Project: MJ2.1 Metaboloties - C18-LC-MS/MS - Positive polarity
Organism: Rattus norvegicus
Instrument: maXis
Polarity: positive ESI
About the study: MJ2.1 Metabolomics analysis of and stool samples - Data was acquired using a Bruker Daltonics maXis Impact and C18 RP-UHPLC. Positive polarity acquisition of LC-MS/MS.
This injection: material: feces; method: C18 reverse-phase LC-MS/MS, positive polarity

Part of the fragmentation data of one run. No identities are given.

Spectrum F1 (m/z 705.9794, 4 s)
ProductMz, relative abundance
84.9602, 211
284.9214, 113
298.8948, 111
342.9435, 123
460.7910, 101
474.3888, 165
492.3530, 111
500.3168, 119
526.7567, 109
529.9420, 111
545.7612, 101
583.0366, 119
594.0042, 105
602.0204, 684
603.0230, 157
620.8842, 103
622.0143, 243
623.0162, 109
644.0104, 284
685.9838, 175
703.9867, 161
705.9777, 1000

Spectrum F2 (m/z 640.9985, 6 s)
ProductMz, relative abundance
125.9925, 119
168.0053, 135
170.9819, 123
252.9984, 135
274.9294, 144
276.9705, 140
288.9356, 123
309.9565, 165
357.9340, 128
377.9768, 135
383.9138, 137
411.0858, 123
415.9778, 121
440.2540, 121
445.9624, 123
500.0100, 149
517.9893, 149
554.5280, 128
562.0148, 142
602.0200, 1000
603.0480, 230
604.0378, 142

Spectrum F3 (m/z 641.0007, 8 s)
ProductMz, relative abundance
213.9856, 156
288.9257, 159
290.9330, 188
311.9457, 232
360.1793, 170
371.9672, 214
418.7315, 221
465.8064, 192
482.9970, 239
489.2410, 188
512.7289, 232
522.0082, 159
525.7351, 188
528.4235, 214
539.9987, 156
540.0310, 167
541.9985, 199
562.0252, 207
583.0107, 257
587.1098, 156
602.0214, 1000
622.0244, 500

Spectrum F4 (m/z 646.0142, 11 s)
ProductMz, relative abundance
268.9984, 64
306.9885, 58
387.1734, 66
450.1202, 76
472.6942, 118
480.8367, 60
485.6924, 70
490.9160, 68
503.9969, 66
515.1538, 62
528.7527, 62
529.8917, 62
538.2169, 82
540.0033, 84
549.6744, 95
568.7503, 91
574.7327, 62
593.0312, 76
602.0088, 98
622.0187, 84
638.5250, 58
644.0090, 1000

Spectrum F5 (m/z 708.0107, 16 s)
ProductMz, relative abundance
84.9107, 104
198.0342, 99
393.9672, 110
457.9818, 112
482.0757, 95
517.9932, 95
520.0013, 136
540.0042, 152
563.4402, 125
582.0149, 406
584.0069, 139
602.0230, 1000
603.0256, 181
622.0218, 125
667.9911, 125
688.0117, 145
690.0047, 341
691.0049, 134
691.9946, 112
697.1861, 97
705.9809, 393
708.0086, 458

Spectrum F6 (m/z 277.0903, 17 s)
ProductMz, relative abundance
98.9748, 151
125.0726, 115
128.0688, 115
133.0433, 79
135.1049, 92
137.0474, 84
139.0222, 105
140.0745, 80
148.1322, 118
152.0400, 84
152.0586, 112
158.9290, 94
160.0966, 81
163.9925, 88
165.0421, 81
172.0625, 82
185.0325, 126
189.0083, 203
191.0423, 90
219.0201, 81
221.0338, 84
277.0878, 1000

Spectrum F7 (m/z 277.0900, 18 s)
ProductMz, relative abundance
84.0810, 196
91.0527, 148
95.0571, 175
97.0328, 152
98.9761, 280
101.0591, 132
110.9764, 322
112.0480, 125
112.1001, 127
125.9948, 132
140.0296, 127
144.9919, 127
149.0245, 171
154.0001, 127
162.0572, 130
167.0165, 279
170.9888, 150
190.1106, 125
207.0455, 137
216.0818, 166
262.1284, 196
277.0882, 1000

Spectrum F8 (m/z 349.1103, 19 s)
ProductMz, relative abundance
86.0984, 57
110.0404, 47
132.0374, 70
155.0217, 55
159.0769, 50
165.0140, 47
165.0421, 49
176.0573, 48
177.0082, 114
181.0245, 48
183.0662, 72
196.9474, 63
203.0371, 64
209.9593, 60
214.0351, 80
217.0737, 52
220.0718, 47
227.9420, 54
237.0573, 88
249.1301, 47
320.0232, 52
349.1110, 1000

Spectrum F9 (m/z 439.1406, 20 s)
ProductMz, relative abundance
147.9494, 88
156.9949, 76
174.9966, 74
182.0079, 79
185.0433, 73
193.0246, 81
203.0201, 73
216.9889, 113
221.0313, 92
240.0173, 73
273.0667, 77
277.9739, 81
278.9792, 76
284.9684, 76
309.9600, 76
312.1796, 77
317.2018, 82
328.9692, 92
342.9840, 86
389.0378, 83
393.0324, 88
439.1400, 1000

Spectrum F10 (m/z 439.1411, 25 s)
ProductMz, relative abundance
125.9947, 154
131.0728, 117
154.9984, 90
159.9984, 122
177.0307, 141
182.9978, 91
211.0062, 120
218.9611, 91
219.0052, 98
229.0026, 98
233.0278, 149
238.0438, 112
238.0663, 93
243.0173, 91
248.0109, 96
270.0035, 117
274.9952, 96
287.9428, 117
289.0319, 101
292.0499, 98
302.9124, 117
439.1381, 1000

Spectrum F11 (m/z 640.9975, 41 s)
ProductMz, relative abundance
142.9834, 121
151.9369, 117
270.9450, 129
281.0416, 119
318.9958, 126
331.9509, 112
349.0041, 124
391.7833, 148
415.9693, 189
430.9339, 117
438.1037, 141
444.3848, 129
455.9867, 243
478.4849, 170
519.0341, 143
540.0027, 129
562.1755, 141
579.9630, 119
582.0240, 286
602.0193, 1000
603.0262, 192
617.9989, 131

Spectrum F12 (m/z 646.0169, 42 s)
ProductMz, relative abundance
111.1149, 76
172.1092, 108
201.0220, 65
269.0796, 67
327.3770, 92
338.2832, 106
342.9247, 78
362.3745, 94
436.0421, 67
459.8948, 72
465.0425, 69
470.2490, 74
510.3093, 69
517.7557, 79
536.7045, 69
544.9575, 69
562.1002, 69
566.8710, 78
574.3937, 101
612.7415, 84
622.0233, 78
644.0091, 1000
